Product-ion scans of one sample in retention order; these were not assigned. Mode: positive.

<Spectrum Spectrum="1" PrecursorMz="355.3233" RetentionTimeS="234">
<mz_values>73.0469 81.0742 104.0763 163.1457 167.1396 179.1345 247.0461 250.9650 266.9945 295.1949 321.3176 323.2849 323.2982 337.3362 338.3266 338.3436</mz_values>
<intensity_values>253 73 33 62 21 65 76 281 999 139 116 58 174 119 89 469</intensity_values>
</Spectrum>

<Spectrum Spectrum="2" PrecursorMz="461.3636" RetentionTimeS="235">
<mz_values>59.0637 71.0632 71.0725 89.0596 177.1097 419.3480 426.3294 443.4101 444.3289 452.8503 452.8635</mz_values>
<intensity_values>137 450 75 253 238 92 692 282 94 999 190</intensity_values>
</Spectrum>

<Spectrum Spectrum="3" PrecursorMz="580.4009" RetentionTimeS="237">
<mz_values>119.0869 184.0649 207.2189 264.2353 301.1395 302.1440 307.2553 562.4910 563.3661 563.3990 580.4008</mz_values>
<intensity_values>221 90 24 41 672 739 87 118 725 20 999</intensity_values>
</Spectrum>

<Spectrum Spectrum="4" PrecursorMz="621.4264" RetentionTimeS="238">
<mz_values>59.0615 205.0911 230.2415 413.2611 457.2551 526.2420 556.2514 556.2614 561.1021 561.3278 563.4096 586.4673 621.4230</mz_values>
<intensity_values>23 16 9 35 24 26 13 34 27 7 20 14 999</intensity_values>
</Spectrum>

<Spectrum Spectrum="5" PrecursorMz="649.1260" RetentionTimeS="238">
<mz_values>371.3328 588.8606 649.1262</mz_values>
<intensity_values>57 54 999</intensity_values>
</Spectrum>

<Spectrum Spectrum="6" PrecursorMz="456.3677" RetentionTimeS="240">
<mz_values>127.0756 315.3120 317.3175 333.3140 351.3238 359.3315 361.3103 379.3223 389.3451 395.3563 407.3463 414.2723 415.2707 421.3412 421.3847 439.3413 439.4004 456.3729</mz_values>
<intensity_values>49 120 58 284 310 47 163 54 61 118 64 54 488 60 73 999 47 598</intensity_values>
</Spectrum>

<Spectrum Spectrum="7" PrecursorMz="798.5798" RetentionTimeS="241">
<mz_values>113.1331 149.0228 167.0325 184.0738 261.1481 279.1597 391.2849 408.3113 780.5526</mz_values>
<intensity_values>19 141 47 87 32 72 999 39 390</intensity_values>
</Spectrum>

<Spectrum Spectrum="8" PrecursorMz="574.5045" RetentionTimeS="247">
<mz_values>149.0230 205.0857 277.2158 279.1587 279.2339 296.1855 359.2897 401.4126 419.4215 437.4341 465.4283 473.3596 521.4429 539.4582 557.4629</mz_values>
<intensity_values>462 334 24 999 23 44 10 23 113 284 146 19 87 154 703</intensity_values>
</Spectrum>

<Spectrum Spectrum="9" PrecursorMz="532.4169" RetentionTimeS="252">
<mz_values>119.0842 171.0997 185.1208 227.1277 259.1491 259.1755 313.2701 470.2901 483.3751 483.4056 495.7850 497.3843 515.3666 515.3965</mz_values>
<intensity_values>20 19 39 38 61 17 232 23 50 32 32 999 87 173</intensity_values>
</Spectrum>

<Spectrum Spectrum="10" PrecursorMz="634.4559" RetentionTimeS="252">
<mz_values>245.0030 247.2039 291.2375 355.1229 617.3418 617.3966 617.4313 634.4561</mz_values>
<intensity_values>12 12 13 14 245 19 282 999</intensity_values>
</Spectrum>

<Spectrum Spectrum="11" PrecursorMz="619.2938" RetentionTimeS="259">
<mz_values>117.0077 305.0921 338.9545 473.2922 519.2292 563.2148 589.2779 589.3232 619.2900</mz_values>
<intensity_values>8 8 11 17 14 29 103 23 999</intensity_values>
</Spectrum>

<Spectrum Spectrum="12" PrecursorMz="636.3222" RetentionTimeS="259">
<mz_values>59.0624 117.0073 341.0880 533.2078 533.2453 563.2305 589.2729 589.3018 619.2935 636.3166</mz_values>
<intensity_values>23 14 16 10 17 39 32 28 999 139</intensity_values>
</Spectrum>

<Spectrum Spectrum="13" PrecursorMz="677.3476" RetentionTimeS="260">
<mz_values>59.0622 100.1082 101.1034 101.1148 184.0752 579.5478 615.2215 617.1649 617.1951 617.3862 617.4295 617.4631 660.4980 677.3477</mz_values>
<intensity_values>58 7 22 5 20 16 22 66 133 68 40 22 6 999</intensity_values>
</Spectrum>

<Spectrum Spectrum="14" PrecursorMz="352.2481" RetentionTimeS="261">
<mz_values>74.0981 149.0233 279.0897 352.2533</mz_values>
<intensity_values>896 26 108 999</intensity_values>
</Spectrum>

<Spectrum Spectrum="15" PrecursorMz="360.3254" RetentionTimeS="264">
<mz_values>77.0415 88.1126 105.0328 105.0373 163.0759 301.1370 302.1501 325.3069 342.3044 343.1314 343.1479 343.1635 360.3262</mz_values>
<intensity_values>33 58 51 66 278 188 36 68 25 13 49 121 999</intensity_values>
</Spectrum>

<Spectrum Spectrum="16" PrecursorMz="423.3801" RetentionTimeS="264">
<mz_values>59.0654 109.1032 324.3276 350.3443 373.3205 405.3541 405.3711 423.3854</mz_values>
<intensity_values>27 145 437 260 268 105 349 999</intensity_values>
</Spectrum>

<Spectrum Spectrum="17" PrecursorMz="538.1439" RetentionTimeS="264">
<mz_values>190.9986 207.0323 223.0634 225.0402 281.0508 297.0856 299.0643 326.9561 341.0164 400.9818 415.0479 431.0868 480.2756 503.1098 521.1208 538.1359</mz_values>
<intensity_values>28 410 999 72 939 95 180 18 70 20 52 42 44 203 400 717</intensity_values>
</Spectrum>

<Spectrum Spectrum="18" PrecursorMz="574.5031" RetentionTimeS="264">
<mz_values>149.0228 205.0864 279.1591 299.2278 369.3189 413.2821 419.4243 437.4177 437.4487 539.4465 556.4172 557.4311 557.4505 557.4650 557.4889 574.5016</mz_values>
<intensity_values>425 365 999 22 33 26 17 27 62 78 20 20 151 58 70 110</intensity_values>
</Spectrum>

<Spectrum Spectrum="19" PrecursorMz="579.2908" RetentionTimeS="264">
<mz_values>279.2322 301.1402 515.4772 543.4798 544.4764 561.4932 562.4662 562.4890 562.5075</mz_values>
<intensity_values>15 999 47 35 11 35 14 77 11</intensity_values>
</Spectrum>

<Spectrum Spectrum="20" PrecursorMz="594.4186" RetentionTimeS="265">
<mz_values>119.0844 184.0716 279.2327 281.2500 513.4562 541.4593 541.4835 559.4493 559.4660 559.5044 576.5029 577.3657 577.4062 577.4780</mz_values>
<intensity_values>309 103 506 317 514 836 616 268 179 447 91 636 909 999</intensity_values>
</Spectrum>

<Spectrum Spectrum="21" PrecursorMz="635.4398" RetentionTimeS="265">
<mz_values>59.0614 324.3187 573.1494 618.4171</mz_values>
<intensity_values>481 752 999 519</intensity_values>
</Spectrum>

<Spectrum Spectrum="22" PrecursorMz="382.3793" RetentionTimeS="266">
<mz_values>59.0619 102.0894 102.1343 103.0844 103.1284 350.3191 382.3794</mz_values>
<intensity_values>396 17 129 17 138 96 999</intensity_values>
</Spectrum>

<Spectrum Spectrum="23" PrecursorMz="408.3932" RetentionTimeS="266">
<mz_values>57.0713 71.0857 113.1325 121.0270 130.1598 149.0226 167.0338 261.1496 279.1602 391.2841</mz_values>
<intensity_values>13 30 34 12 10 999 168 40 115 784</intensity_values>
</Spectrum>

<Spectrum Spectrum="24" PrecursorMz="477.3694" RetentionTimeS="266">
<mz_values>59.0615 86.0744 87.0722 149.0223 477.3665</mz_values>
<intensity_values>310 12 8 75 999</intensity_values>
</Spectrum>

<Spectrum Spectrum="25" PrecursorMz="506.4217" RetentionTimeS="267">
<mz_values>59.0653 88.0780 88.1124 113.0562 115.0844 116.1411 265.0638 321.1099 377.0932 377.1096 377.1876 433.2377 443.3607 446.3450 489.2859 489.3120 489.3484 506.4155</mz_values>
<intensity_values>12 10 388 17 29 90 9 19 34 21 88 224 22 11 35 220 71 999</intensity_values>
</Spectrum>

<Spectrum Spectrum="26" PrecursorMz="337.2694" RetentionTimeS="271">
<mz_values>59.0624 279.0976 319.2520 319.3131</mz_values>
<intensity_values>999 50 12 21</intensity_values>
</Spectrum>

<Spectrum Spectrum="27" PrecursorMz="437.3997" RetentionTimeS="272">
<mz_values>88.1132 149.0223 150.0247 217.0519 261.0412 279.0467 350.3425 376.2951 377.1256 377.2962 378.1515 391.3568 392.2831 395.1438 419.3522 419.3878 420.3152 437.4035</mz_values>
<intensity_values>159 236 132 135 331 59 33 34 999 178 46 46 309 58 36 388 374 366</intensity_values>
</Spectrum>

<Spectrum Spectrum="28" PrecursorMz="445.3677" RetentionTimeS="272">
<mz_values>129.0634 164.9871 165.0923 174.1460 175.1519 179.0011 247.0698 301.1421 410.3536 410.3772 410.3994 427.2459 427.2767 427.3496 428.3323 428.3758 428.3964 445.3666</mz_values>
<intensity_values>120 105 55 62 72 271 129 101 126 71 47 934 64 201 97 359 161 999</intensity_values>
</Spectrum>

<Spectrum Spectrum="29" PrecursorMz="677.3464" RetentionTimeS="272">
<mz_values>184.0692 186.0778 319.2003 322.3267 323.3138 338.3371 338.3566 339.3399 340.3326 399.3084 579.5234 579.5456 617.1792 617.3458 617.4299 677.3380</mz_values>
<intensity_values>101 30 20 30 40 10 21 62 41 11 58 85 55 42 42 999</intensity_values>
</Spectrum>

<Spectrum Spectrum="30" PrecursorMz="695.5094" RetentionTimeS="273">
<mz_values>407.2631 472.4471 512.4340 579.5284 580.5374 635.4403 636.4310 678.5103 695.5089</mz_values>
<intensity_values>6 14 109 12 233 6 164 7 999</intensity_values>
</Spectrum>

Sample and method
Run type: pooled QC
Method: positive mode QTOF
Dataset: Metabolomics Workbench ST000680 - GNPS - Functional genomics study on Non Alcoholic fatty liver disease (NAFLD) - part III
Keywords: Metabolomics Workbench, ST000680, MS analysis
